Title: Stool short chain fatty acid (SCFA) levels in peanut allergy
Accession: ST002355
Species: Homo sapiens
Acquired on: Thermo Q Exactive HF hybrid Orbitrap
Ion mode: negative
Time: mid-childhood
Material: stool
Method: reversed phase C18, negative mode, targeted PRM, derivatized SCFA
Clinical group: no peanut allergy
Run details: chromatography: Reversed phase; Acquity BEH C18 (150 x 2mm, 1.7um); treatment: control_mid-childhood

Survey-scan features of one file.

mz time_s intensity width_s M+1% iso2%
174.915 385 1.2e4 6 - -
312.935 385 9.6e3 60 - -
366.875 385 8.9e3 15 - -
166.013 385 8.2e3 23 - -
176.900 385 7.8e3 19 - -
356.941 385 7.4e3 16 - -
201.112 385 6.9e3 10 - -
214.953 385 6.7e3 3 - -
265.927 386 9.0e3 29 - -
307.062 386 9.5e3 16 - -
267.923 386 6.6e3 10 - -
426.848 386 6.6e3 11 - -
155.873 386 6.5e3 3 - -
400.909 386 8.1e3 14 - -
197.807 386 8.0e3 6 - -
313.880 386 6.8e3 5 - -
360.045 386 1.4e4 3 - -
357.138 386 6.5e3 10 - -
231.123 387 1.0e4 26 - -
411.893 387 9.1e3 32 - -
244.985 387 7.3e3 11 - -
204.966 387 6.8e3 9 - -
352.912 387 7.4e3 11 - -
384.875 387 7.2e3 2 - -
462.879 388 8.8e3 9 - -
238.871 388 7.7e3 15 - -
233.918 388 6.7e3 9 - -
201.112 388 7.2e3 2 - -
464.869 388 6.9e3 4 - -
264.062 389 2.5e4 3 - -
387.148 389 8.6e3 14 - -
234.158 389 7.6e3 19 - -
219.845 389 7.0e3 7 - -
287.905 389 7.0e3 4 - -
342.947 389 1.0e4 64 - -
288.858 389 7.2e3 3 - -
180.929 390 9.6e3 4 - -
168.948 390 7.3e3 3 - -
204.892 390 7.2e3 4 - -
280.938 390 6.8e3 3 - -
157.086 390 6.5e3 5 - -
163.940 390 7.1e3 11 - -
252.099 391 1.4e4 4 - -
222.919 391 6.4e3 4 - -
242.874 391 7.8e3 2 - -
209.918 391 7.5e3 14 - -
324.942 391 7.2e3 19 - -
321.942 391 6.9e3 4 - -
326.879 391 6.5e3 5 - -
159.964 391 6.4e3 7 - -
261.851 392 8.7e3 32 - -
181.931 392 8.0e3 23 - -
373.905 392 7.4e3 2 - -
208.916 392 7.2e3 3 - -
198.922 392 6.9e3 20 - -
298.104 392 2.0e4 2 - -
388.891 392 1.3e4 65 - -
334.081 392 1.2e4 3 - -
460.857 392 6.9e3 3 - -
345.864 392 6.8e3 11 - -
323.900 392 6.8e3 11 - -
168.948 392 8.0e3 3 - -
266.078 392 7.8e3 4 - -
369.861 392 7.6e3 9 - -
291.110 392 7.5e3 3 - -
361.100 392 7.3e3 2 - -
307.856 392 7.0e3 7 - -
384.862 392 6.8e3 8 - -
179.034 393 1.5e4 4 - -
174.915 393 1.3e4 4 - -
241.108 393 8.1e3 28 - -
390.874 393 7.4e3 14 - -
271.119 393 1.3e4 32 - -
197.807 393 6.8e3 6 - -
384.875 394 7.2e3 6 - -
371.153 394 9.0e3 18 - -
186.113 394 7.1e3 6 - -
231.863 394 6.4e3 6 - -
350.923 394 7.6e3 22 - -
158.892 394 6.4e3 4 - -
409.136 394 1.7e4 3 - -
244.939 394 7.3e3 10 - -
325.129 394 6.8e3 18 - -
366.930 394 6.4e3 14 - -
209.012 395 7.8e3 47 - -
172.867 395 7.0e3 14 - -
301.129 395 7.0e3 7 - -
307.856 395 6.4e3 4 - -
215.009 396 2.4e4 1 - -
238.083 396 2.0e4 3 - -
352.873 396 7.0e3 7 - -
337.115 396 2.0e4 3 - -
259.118 396 8.5e3 8 - -
432.865 396 6.9e3 11 - -
190.946 396 6.4e3 3 - -
169.833 396 1.0e4 61 - -
185.915 396 6.6e3 3 - -
250.144 397 1.1e4 66 - -
352.912 397 6.9e3 16 - -
316.094 397 1.4e4 4 - -
362.099 397 9.4e3 2 - -
373.132 397 6.8e3 3 - -
219.845 397 6.7e3 6 - -
280.094 397 9.6e3 3 - -
462.879 397 6.4e3 6 - -
176.900 398 6.4e3 2 - -
299.114 398 1.4e4 5 - -
281.010 398 8.0e3 3 - -
444.891 398 6.9e3 7 - -
309.963 398 1.4e4 3 - -
313.880 398 7.6e3 14 - -
167.836 399 1.3e4 60 - -
211.046 399 1.3e4 4 - -
299.934 399 8.4e3 2 - -
384.862 399 7.6e3 14 - -
255.010 399 7.1e3 2 - -
187.941 399 6.4e3 5 - -
174.997 399 1.5e4 2 - -
166.013 399 6.6e3 7 - -
385.939 399 9.3e3 10 - -
266.994 399 8.0e3 25 - -
155.873 399 7.0e3 6 - -
387.876 399 6.8e3 21 - -
200.997 399 6.7e3 4 - -
203.055 399 6.4e3 4 - -
212.019 400 2.6e4 46 - -
188.100 400 2.2e4 26 - -
252.099 400 1.3e4 4 - -
329.110 400 1.2e4 3 - -
302.091 400 9.5e3 2 - -
235.861 400 8.7e3 21 - -
452.872 400 6.8e3 5 - -
157.086 400 6.6e3 3 - -
277.067 400 1.5e4 25 - -
187.888 400 7.0e3 6 - -
365.140 400 6.7e3 5 - -
165.893 401 1.1e4 43 - -
274.960 401 6.6e3 15 - -
199.097 401 2.4e4 51 - -
234.052 401 2.1e4 3 - -
362.874 401 1.2e4 40 - -
470.886 401 7.1e3 9 - -
244.985 401 6.7e3 7 - -
473.153 402 1.6e4 3 - -
241.069 402 1.3e4 22 - -
298.104 402 8.2e3 3 - -
242.875 402 8.1e3 5 - -
398.886 402 6.4e3 4 - -
215.067 402 6.4e3 5 - -
160.914 402 1.4e4 11 - -
155.143 402 9.7e3 22 - -
159.981 402 8.7e3 56 - -
189.076 402 8.4e3 4 - -
247.890 402 7.9e3 15 - -
176.900 402 7.3e3 7 - -
174.915 402 6.6e3 2 - -
331.155 402 6.5e3 1 - -
350.923 402 6.8e3 3 - -
197.081 403 1.1e4 34 - -
178.061 403 6.9e3 1 - -
268.094 403 1.9e4 3 - -
331.089 403 1.7e4 2 - -
304.070 403 1.4e4 3 - -
238.046 403 9.1e3 3 - -
249.032 403 1.4e4 6 - -
278.114 403 1.4e4 3 - -
314.099 403 2.3e4 3 - -
329.089 403 8.6e3 2 - -
322.893 403 6.8e3 4 - -
204.966 404 6.4e3 4 - -
174.997 405 1.0e4 8 - -
244.985 405 8.7e3 2 - -
159.964 405 7.4e3 3 - -
233.918 405 6.6e3 3 - -
168.948 405 9.2e3 9 - -
259.909 405 6.8e3 6 - -
163.940 405 6.5e3 3 - -
315.091 405 1.8e4 17 - -
271.050 405 6.8e3 1 - -
355.126 406 1.8e4 3 - -
430.928 406 7.6e3 15 - -
180.912 406 7.2e3 4 - -
244.939 406 7.1e3 7 - -
181.017 406 6.6e3 2 - -
319.104 406 1.6e4 3 - -
175.060 406 8.5e3 30 - -
197.922 406 8.2e3 27 - -
387.876 406 6.3e3 6 - -
240.924 407 7.8e3 17 - -
222.919 407 6.4e3 3 - -
390.874 407 9.2e3 8 - -
318.105 407 9.0e3 5 - -
189.076 407 6.7e3 2 - -
173.936 407 6.4e3 2 - -
318.952 407 6.9e3 10 - -
164.045 408 8.3e3 20 - -
360.139 408 7.4e3 1 - -
487.169 408 7.0e3 2 - -
209.918 408 8.5e3 17 - -
345.124 408 1.6e4 5 - -
393.894 408 7.2e3 5 - -
160.914 409 1.8e4 7 - -
242.875 409 8.9e3 5 - -
356.136 409 8.1e3 2 - -
252.062 409 1.3e4 5 - -
165.029 409 9.1e3 3 - -
187.888 409 6.7e3 6 - -
257.139 410 8.3e3 4 - -
219.949 410 9.2e3 19 - -
343.893 410 8.2e3 3 - -
245.893 410 7.4e3 3 - -
343.158 410 1.3e4 6 - -
287.905 410 6.4e3 4 - -
174.914 411 1.9e4 17 - -
230.111 411 1.2e4 10 - -
320.891 411 1.0e4 10 - -
215.067 411 6.4e3 4 - -
366.874 411 8.9e3 11 - -
282.949 411 7.7e3 12 - -
444.891 411 9.9e3 6 - -
204.892 411 7.2e3 6 - -
315.145 411 7.0e3 11 - -
432.865 411 6.8e3 6 - -
300.011 412 1.7e4 2 - -
390.874 412 9.0e3 3 - -
183.914 412 8.8e3 22 - -
301.129 412 7.9e3 2 - -
180.912 412 7.6e3 2 - -
295.028 412 2.0e4 5 - -
325.906 412 1.4e4 14 - -
166.942 412 1.4e4 5 - -
181.015 412 1.2e4 9 - -
460.857 412 1.1e4 2 - -
183.102 412 8.8e3 5 - -
189.076 412 8.5e3 3 - -
325.112 412 6.7e3 2 - -
249.009 413 2.4e4 2 - -
232.931 413 2.3e4 5 - -
200.985 413 1.4e4 93 - -
391.897 413 1.1e4 65 - -
171.102 413 1.1e4 17 - -
197.807 413 7.4e3 4 - -
494.001 413 2.6e4 4 - -
293.030 413 2.3e4 5 - -
242.057 413 2.2e4 22 - -
199.058 413 2.1e4 2 - -
331.040 413 2.2e4 3 - -
277.096 413 1.9e4 6 - -
313.029 413 1.5e4 5 - -
359.029 413 1.5e4 3 - -
153.052 414 2.1e4 4 - -
320.886 414 1.9e4 4 - -
160.914 414 1.9e4 6 - -
175.968 414 1.7e4 110 - -
313.990 414 1.6e4 6 - -
251.148 414 1.5e4 2 - -
415.985 414 2.7e4 3 - -
396.891 414 2.7e4 3 - -
389.024 414 2.5e4 3 - -
231.087 414 2.3e4 31 - -
218.970 414 1.6e4 8 - -
349.995 414 2.2e4 5 - -
305.000 414 2.2e4 5 - -
317.024 414 1.9e4 3 - -
272.899 414 1.7e4 6 - -
313.000 414 1.6e4 3 - -
169.091 414 1.4e4 4 - -
397.130 414 1.3e4 5 - -
385.880 414 1.3e4 85 - -
180.929 414 1.2e4 17 - -
316.874 414 1.2e4 10 - -
362.902 414 1.2e4 9 - -
447.154 414 1.2e4 2 - -
311.002 414 2.2e4 5 - -
309.041 414 2.2e4 19 - -
176.951 414 2.2e4 13 - -
379.922 414 1.4e4 25 - -
330.146 414 1.3e4 16 - -
251.007 414 1.3e4 5 - -
176.816 414 1.1e4 9 - -
252.075 415 2.7e4 4 - -
482.127 415 2.4e4 4 - -
383.016 415 1.8e4 4 - -
154.013 415 1.8e4 5 - -
349.079 415 1.7e4 4 - -
289.120 415 1.6e4 3 - -
179.902 415 1.4e4 16 - -
224.438 415 1.3e4 3 - -
223.901 415 1.2e4 2 - -
155.873 415 1.1e4 4 - -
170.097 415 2.9e4 4 - -
312.084 415 2.1e4 5 - -
211.091 415 2.1e4 3 - -
345.183 415 1.7e4 3 - -
285.051 415 1.5e4 16 - -
221.902 415 1.4e4 5 - -
193.050 415 1.2e4 10 - -
168.919 415 1.1e4 13 - -
290.903 415 1.9e4 22 - -
269.103 415 1.8e4 25 - -
315.091 415 1.7e4 5 - -
327.084 415 1.6e4 4 - -
244.888 415 1.6e4 6 - -
292.987 415 1.4e4 6 - -
400.909 415 1.1e4 11 - -
350.923 415 1.1e4 6 - -
249.918 415 1.0e4 7 - -
200.129 415 1.4e4 4 - -
273.918 415 1.3e4 59 - -
403.878 415 1.3e4 1 - -
216.928 415 1.2e4 12 - -
182.896 415 1.1e4 26 - -
389.891 415 9.8e3 66 - -
337.889 415 8.1e3 13 - -
288.953 416 1.9e4 11 - -
224.882 416 1.4e4 66 - -
188.932 416 1.4e4 8 - -
265.030 416 1.3e4 25 - -
170.984 416 1.3e4 2 - -
255.033 416 1.2e4 50 - -
154.995 416 1.0e4 15 - -
314.924 416 9.9e3 14 - -
317.062 416 2.2e4 4 - -
359.871 416 2.0e4 12 - -
316.906 416 1.7e4 56 - -
437.848 416 1.3e4 5 - -
253.955 416 1.8e4 69 - -
197.081 416 1.2e4 23 - -
306.040 416 1.1e4 2 - -
154.989 416 1.0e4 40 - -
366.874 416 9.9e3 3 - -
315.864 416 8.1e3 3 - -
298.943 417 2.3e4 217 - -
198.079 417 1.1e4 22 - -
183.027 417 1.0e4 21 - -
210.949 417 9.4e3 39 - -
247.890 417 7.3e3 25 - -
352.995 417 1.9e4 3 - -
245.046 417 1.4e4 2 - -
218.320 417 1.3e4 2 - -
363.869 417 1.2e4 66 - -
245.103 417 1.1e4 26 - -
223.729 417 1.1e4 1 - -
181.016 417 7.6e3 2 - -
322.065 417 2.8e4 4 - -
192.066 417 1.4e4 24 - -
342.966 417 9.0e3 3 - -
185.915 417 8.5e3 3 - -
417.153 417 7.9e3 2 - -
420.982 417 2.7e4 4 - -
306.049 417 2.2e4 3 - -
174.914 417 2.1e4 26 - -
183.102 417 1.5e4 7 - -
224.912 417 1.3e4 18 - -
364.877 417 1.3e4 66 - -
264.928 417 1.1e4 8 - -
411.893 417 1.0e4 50 - -
351.901 417 9.5e3 36 - -
265.910 417 9.0e3 2 - -
430.928 417 7.7e3 8 - -
160.914 418 1.8e4 6 - -
229.874 418 1.7e4 24 - -
334.934 418 1.5e4 1 - -
322.904 418 1.5e4 54 - -
420.841 418 1.3e4 65 - -
332.937 418 1.3e4 4 - -
453.129 418 1.2e4 2 - -
312.885 418 1.1e4 40 - -
320.903 418 1.1e4 65 - -
234.157 418 9.6e3 5 - -
230.111 418 9.3e3 17 - -
170.870 418 8.4e3 45 - -
243.087 418 8.3e3 12 - -
279.954 418 7.8e3 4 - -
398.886 418 6.4e3 2 - -
244.985 418 2.1e4 36 - -
162.892 418 1.2e4 14 - -
284.886 418 9.1e3 11 - -
266.994 418 9.0e3 32 - -
306.961 418 2.7e4 4 - -
307.033 418 1.1e4 6 - -
171.940 418 9.5e3 43 - -
160.892 418 7.2e3 11 - -
241.108 418 7.1e3 5 - -
246.936 418 2.4e4 239 - -
240.910 418 1.0e4 5 - -
311.045 418 9.6e3 21 - -
183.914 418 9.5e3 18 - -
265.927 418 6.6e3 29 - -
249.904 419 1.6e4 68 - -
187.873 419 1.2e4 58 - -
222.906 419 1.2e4 37 - -
238.889 419 8.9e3 9 - -
259.013 419 6.4e3 5 - -
249.074 419 2.7e4 26 - -
189.870 419 7.7e3 9 - -
236.103 420 8.2e3 63 - -
213.055 420 1.1e4 3 - -
166.942 420 7.8e3 20 - -
355.855 420 6.5e3 2 - -
